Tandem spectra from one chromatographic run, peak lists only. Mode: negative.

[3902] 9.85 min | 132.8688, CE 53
65.041:50 71.014:186 115.005:241 132.869:999

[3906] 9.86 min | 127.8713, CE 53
66.022:452 127.871:999

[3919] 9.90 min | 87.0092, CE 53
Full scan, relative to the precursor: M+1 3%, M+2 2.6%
64.950:140 87.009:999

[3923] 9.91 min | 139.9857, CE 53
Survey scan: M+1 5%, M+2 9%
76.023:50 95.935:999 96.943:38 139.986:485

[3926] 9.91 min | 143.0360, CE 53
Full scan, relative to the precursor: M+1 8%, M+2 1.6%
54.901:386 57.907:374 59.014:498 71.014:999 85.030:596 88.030:375

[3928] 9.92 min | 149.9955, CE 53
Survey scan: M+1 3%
50.842:314 63.962:999 86.087:310 90.486:361 125.467:348 135.809:360 140.535:345 149.996:753

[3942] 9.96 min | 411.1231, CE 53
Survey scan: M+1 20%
59.014:335 60.997:184 71.014:340 84.035:206 161.073:693 220.103:216 411.122:999

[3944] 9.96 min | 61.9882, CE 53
61.988:999

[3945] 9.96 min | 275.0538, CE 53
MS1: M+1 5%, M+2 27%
59.014:999 70.024:390 95.872:518 110.886:518 236.229:486

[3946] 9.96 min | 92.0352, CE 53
53.044:89 54.621:103 74.317:110 76.065:111 81.608:115 92.035:999

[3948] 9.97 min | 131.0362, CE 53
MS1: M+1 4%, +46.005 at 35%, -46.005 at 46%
85.030:690 85.067:999 114.022:628 122.151:748

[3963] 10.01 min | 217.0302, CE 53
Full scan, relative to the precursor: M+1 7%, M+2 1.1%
55.959:686 78.969:793 91.976:953 137.061:814 209.255:999

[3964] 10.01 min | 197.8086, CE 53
52.191:616 56.361:714 77.758:702 79.685:730 83.584:764 86.517:866 99.012:999 114.306:801 138.213:881 138.586:837

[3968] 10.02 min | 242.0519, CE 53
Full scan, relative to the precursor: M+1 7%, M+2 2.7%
54.375:188 61.988:999 64.870:252 71.011:236 91.974:374 106.423:272 108.497:286

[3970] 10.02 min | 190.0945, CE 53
75.010:30 75.013:194 91.975:82 99.056:138 127.078:513 172.072:476 190.095:999

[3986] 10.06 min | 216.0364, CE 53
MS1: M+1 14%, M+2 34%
52.003:770 59.889:831 80.041:999 136.874:970

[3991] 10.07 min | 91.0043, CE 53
50.179:999 56.027:935 56.207:916

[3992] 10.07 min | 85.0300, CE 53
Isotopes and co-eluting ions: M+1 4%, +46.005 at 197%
55.019:999 57.035:751 73.101:73 85.030:494

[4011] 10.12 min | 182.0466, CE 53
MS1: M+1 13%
60.913:546 91.973:999 104.946:573

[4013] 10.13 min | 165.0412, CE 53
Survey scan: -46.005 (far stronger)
50.859:791 53.384:863 57.098:837 61.300:999

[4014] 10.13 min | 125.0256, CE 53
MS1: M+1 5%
97.031:843 118.442:394 125.026:999

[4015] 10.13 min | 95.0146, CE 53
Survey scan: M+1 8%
53.003:86 67.019:999 72.113:85 95.015:444

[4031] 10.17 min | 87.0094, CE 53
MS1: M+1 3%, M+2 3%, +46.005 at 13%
50.635:64 51.299:53 58.958:57 72.993:126 79.502:62 87.009:999

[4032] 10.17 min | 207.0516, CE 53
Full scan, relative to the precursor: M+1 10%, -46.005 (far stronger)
51.265:718 54.599:843 61.503:773 89.565:902 91.974:999 92.434:806 92.948:968 102.459:926 113.626:974 186.379:853

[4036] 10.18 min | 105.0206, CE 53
59.014:162 72.993:477 75.009:255 105.021:999

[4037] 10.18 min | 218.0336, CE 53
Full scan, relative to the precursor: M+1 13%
57.564:864 63.256:769 66.013:752 67.509:716 70.831:789 71.754:864 85.455:783 93.256:963 170.420:931 178.293:999

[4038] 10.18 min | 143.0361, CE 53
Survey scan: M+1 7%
54.341:709 55.694:681 56.615:718 89.850:720 91.975:999 109.634:823 112.061:814

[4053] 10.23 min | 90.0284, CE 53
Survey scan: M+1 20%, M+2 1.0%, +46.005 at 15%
52.332:45 53.116:39 59.014:63 67.716:45 73.340:44 75.296:41 90.029:999

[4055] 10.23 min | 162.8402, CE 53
79.563:92 87.879:84 94.300:78 162.840:999

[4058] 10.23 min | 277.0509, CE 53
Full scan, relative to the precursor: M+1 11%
51.905:265 59.014:999 71.014:395 89.025:596 185.011:311

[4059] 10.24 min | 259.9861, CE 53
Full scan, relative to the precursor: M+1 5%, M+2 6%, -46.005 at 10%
112.042:651 123.986:387 124.154:370 169.992:999 202.189:370 213.982:486

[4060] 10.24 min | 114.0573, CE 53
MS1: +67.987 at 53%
72.878:51 86.034:104 106.122:63 114.058:999

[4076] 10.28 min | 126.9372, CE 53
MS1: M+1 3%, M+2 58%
56.134:186 82.176:262 82.947:999 89.995:236 97.559:247

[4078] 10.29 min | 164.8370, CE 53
55.086:136 63.952:137 73.899:135 118.052:144 164.837:999

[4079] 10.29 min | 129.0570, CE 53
54.589:406 57.149:340 79.705:414 84.944:999 85.212:358 85.434:357 96.790:381 129.058:392

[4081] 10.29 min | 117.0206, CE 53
65.962:160 71.050:275 73.030:999 99.927:737

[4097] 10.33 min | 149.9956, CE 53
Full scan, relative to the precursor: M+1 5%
73.537:396 81.758:377 86.594:401 95.456:408 106.006:788 122.497:403 129.861:424 149.996:999

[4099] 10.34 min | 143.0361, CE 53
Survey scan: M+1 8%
66.000:807 69.035:733 91.975:999 93.969:746

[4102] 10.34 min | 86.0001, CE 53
68.154:201 75.894:221 82.660:187 86.000:999

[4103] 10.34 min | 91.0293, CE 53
67.079:230 69.219:215 91.029:999

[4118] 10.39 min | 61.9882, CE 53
61.988:999

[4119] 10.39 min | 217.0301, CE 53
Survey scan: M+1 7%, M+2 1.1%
116.840:999 130.941:938 139.315:851

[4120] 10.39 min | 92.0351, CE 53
63.609:103 64.934:111 65.473:88 68.323:88 85.047:108 92.035:999

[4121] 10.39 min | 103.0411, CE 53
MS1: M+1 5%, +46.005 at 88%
57.035:480 58.933:170 59.014:999 73.030:339 103.041:747

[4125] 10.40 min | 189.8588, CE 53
54.978:99 61.988:999 74.008:120 143.867:866 148.139:116 161.877:475

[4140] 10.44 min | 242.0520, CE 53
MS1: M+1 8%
51.005:355 51.565:280 59.571:352 61.988:999 63.503:315 74.367:382 89.625:342 96.532:388 108.032:340 131.476:358 211.734:421

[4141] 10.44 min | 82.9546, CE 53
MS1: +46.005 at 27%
59.084:34 66.959:163 77.103:33 82.955:999

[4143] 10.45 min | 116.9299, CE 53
73.030:689 99.927:931 109.881:408 116.930:999

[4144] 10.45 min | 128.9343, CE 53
51.043:331 51.565:362 62.806:426 65.497:446 76.443:387 84.944:999 93.004:403

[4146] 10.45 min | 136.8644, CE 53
73.804:180 75.586:193 84.773:200 93.035:943 136.864:999

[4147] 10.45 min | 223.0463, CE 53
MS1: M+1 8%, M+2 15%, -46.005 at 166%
70.205:937 81.132:999 91.479:974

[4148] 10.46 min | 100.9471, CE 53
55.019:498 59.014:437 71.014:490 73.030:999 100.947:493

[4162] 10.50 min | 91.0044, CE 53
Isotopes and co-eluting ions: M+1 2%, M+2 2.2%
54.325:795 77.767:999

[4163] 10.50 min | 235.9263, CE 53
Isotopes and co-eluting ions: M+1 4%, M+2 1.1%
68.196:897 72.533:999 76.460:826 91.972:881 106.363:992 123.407:851 125.258:848 190.259:936

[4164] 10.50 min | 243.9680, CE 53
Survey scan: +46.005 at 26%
62.431:759 106.409:999 193.153:944 199.073:954

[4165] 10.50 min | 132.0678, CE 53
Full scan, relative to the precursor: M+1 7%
58.139:364 84.924:409 88.182:463 100.829:421 119.030:428 120.448:449 122.469:418 132.068:999

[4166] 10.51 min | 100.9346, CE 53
59.014:669 69.091:446 73.030:999 84.952:489 98.121:433

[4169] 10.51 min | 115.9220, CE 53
50.815:836 55.845:808 57.478:805 57.995:764 62.266:911 70.424:867 71.591:956 92.832:999

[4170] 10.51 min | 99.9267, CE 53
56.655:805 82.452:920 87.469:999

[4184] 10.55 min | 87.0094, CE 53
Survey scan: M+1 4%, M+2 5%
53.272:135 61.807:176 87.010:999

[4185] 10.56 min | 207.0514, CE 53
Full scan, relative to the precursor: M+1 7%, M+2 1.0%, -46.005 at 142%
69.061:770 70.972:999 71.014:882 177.799:864

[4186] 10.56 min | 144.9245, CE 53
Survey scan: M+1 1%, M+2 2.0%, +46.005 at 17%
60.534:551 65.071:520 66.557:555 72.144:527 74.998:501 77.408:591 85.522:609 86.653:583 91.975:999 118.680:739

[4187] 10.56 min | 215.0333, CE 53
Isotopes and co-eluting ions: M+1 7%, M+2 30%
56.534:726 57.845:803 60.453:710 65.406:817 75.767:863 77.220:828 82.342:999 94.063:795 98.089:895

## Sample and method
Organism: Rattus norvegicus
Mass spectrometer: Thermo Q Exactive Orbitrap
Preparation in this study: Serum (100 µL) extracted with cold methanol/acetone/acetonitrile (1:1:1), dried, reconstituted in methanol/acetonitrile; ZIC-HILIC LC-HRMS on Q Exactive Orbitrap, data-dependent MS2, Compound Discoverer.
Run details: treatment: vehicle (saline); time: 3 weeks treatment; material: serum; health: chronic social isolation (depression model); chromatography: HILIC; SeQuant ZIC-HILIC (150 x 2.1mm,5um)
Study: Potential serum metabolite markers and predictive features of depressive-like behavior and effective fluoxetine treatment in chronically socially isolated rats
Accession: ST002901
